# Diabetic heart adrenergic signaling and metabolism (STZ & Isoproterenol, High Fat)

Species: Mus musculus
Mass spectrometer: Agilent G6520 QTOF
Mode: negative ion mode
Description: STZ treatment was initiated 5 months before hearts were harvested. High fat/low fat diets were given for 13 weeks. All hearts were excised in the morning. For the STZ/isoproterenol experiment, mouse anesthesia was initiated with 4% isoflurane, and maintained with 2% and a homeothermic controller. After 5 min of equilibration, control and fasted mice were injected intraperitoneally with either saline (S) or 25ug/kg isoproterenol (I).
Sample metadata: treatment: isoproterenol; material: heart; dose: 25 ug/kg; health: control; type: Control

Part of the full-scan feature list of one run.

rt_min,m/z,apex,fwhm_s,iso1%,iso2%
7.75,791.512,8.0e2,13,-,-
7.77,854.549,1.6e3,36,-,-
7.79,483.099,2.1e3,60,-,-
7.79,592.340,9.2e2,30,51,-
7.79,757.527,8.3e2,28,-,-
7.80,830.491,1.6e3,11,-,-
7.82,537.489,2.4e3,43,-,-
7.82,154.938,1.5e3,129,-,-
7.84,744.517,1.6e3,82,-,-
7.84,120.035,1.3e3,14,-,-
7.84,247.032,1.1e3,51,-,-
7.84,134.053,1.1e3,14,-,-
7.84,880.550,9.7e2,23,-,-
7.84,136.001,8.2e2,10,-,-
7.85,164.027,9.9e2,12,-,-
7.85,407.141,8.3e2,27,-,-
7.89,856.511,1.1e3,31,-,-
7.89,258.908,1.1e3,83,-,-
7.89,832.493,8.3e2,21,-,-
7.90,682.567,1.5e3,76,-,-
7.90,248.962,1.1e3,48,-,-
7.90,805.516,9.6e2,17,-,-
7.90,122.960,9.2e2,41,-,-
7.92,172.090,1.5e3,16,-,-
7.92,752.519,8.5e2,42,-,-
7.94,830.483,2.1e3,24,64,-
7.94,803.530,8.3e2,82,-,-
7.95,442.118,1.4e3,72,-,-
7.95,289.046,1.1e3,14,-,-
7.97,658.551,1.4e3,75,-,-
7.97,247.036,1.2e3,24,-,-
7.97,738.483,1.2e3,47,55,-
7.97,827.535,1.1e3,23,-,-
7.97,855.547,9.0e2,19,-,-
7.99,802.533,1.6e3,80,54,-
7.99,171.092,1.0e3,20,-,-
7.99,806.525,9.5e2,12,-,-
8.02,116.956,1.2e3,66,-,-
8.02,277.204,1.1e3,54,-,-
8.02,422.212,8.8e2,49,-,-
8.04,777.532,1.6e3,37,65,-
8.04,284.254,1.1e3,19,-,-
8.04,539.121,9.0e2,30,-,-
8.05,517.268,2.0e3,17,-,-
8.05,203.091,1.0e3,25,-,-
8.07,572.223,3.0e3,14,35,54
8.07,635.187,1.5e3,59,-,-
8.09,536.247,2.0e3,15,-,-
8.09,861.512,1.9e3,46,-,-
8.09,684.574,1.4e3,58,42,-
8.09,764.496,8.2e2,43,-,-
8.10,289.043,9.8e2,19,-,-
8.12,750.509,3.7e3,115,48,-
8.12,656.552,3.1e3,68,53,-
8.12,243.167,2.1e3,6,-,-
8.12,180.054,1.1e3,7,-,-
8.12,206.038,1.1e3,10,-,-
8.12,147.041,1.0e3,10,-,-
8.14,965.969,1.9e3,102,-,-
8.14,806.515,1.0e3,13,-,-
8.14,805.527,1.0e3,9,-,-
8.15,661.257,3.4e3,13,34,17
8.15,683.567,8.8e2,34,-,-
8.17,182.039,3.7e3,29,-,-
8.17,642.537,1.6e3,69,-,-
8.17,329.228,1.3e3,13,-,-
8.19,330.947,1.2e3,6,-,-
8.19,637.186,8.6e2,47,53,-
8.20,183.953,3.3e3,16,-,-
8.22,421.209,2.5e3,81,-,-
8.22,328.949,2.4e3,12,-,-
8.22,895.549,1.5e3,44,-,-
8.22,599.479,1.2e3,34,-,-
8.24,600.475,1.1e3,27,39,-
8.24,475.941,1.1e3,13,-,-
8.24,836.981,8.9e2,13,-,-
8.25,564.976,4.0e3,15,16,25
8.25,580.949,1.4e3,15,-,-
8.25,711.955,1.2e3,9,-,-
8.25,330.952,1.1e3,15,-,-
8.25,915.554,9.7e2,37,-,-
8.25,211.121,9.6e2,13,-,-
8.27,598.476,2.0e3,35,-,-
8.27,401.930,1.3e3,12,-,-
8.27,599.218,1.2e3,9,-,-
8.27,236.081,9.3e2,12,-,-
8.27,896.559,8.5e2,12,-,-
8.29,410.112,2.3e3,27,20,-
8.29,814.999,2.2e3,18,34,-
8.29,433.958,1.6e3,14,-,-
8.29,917.570,1.1e3,21,-,-
8.29,826.545,8.0e2,11,-,-
8.30,180.025,3.4e3,13,-,-
8.30,907.554,2.6e3,26,65,-
8.30,558.968,2.2e3,17,21,36
8.30,408.132,1.6e3,32,-,-
8.30,931.553,1.5e3,28,65,-
8.30,830.965,9.9e2,18,-,-
8.30,899.526,9.9e2,29,-,-
8.30,938.967,7.9e2,34,-,-
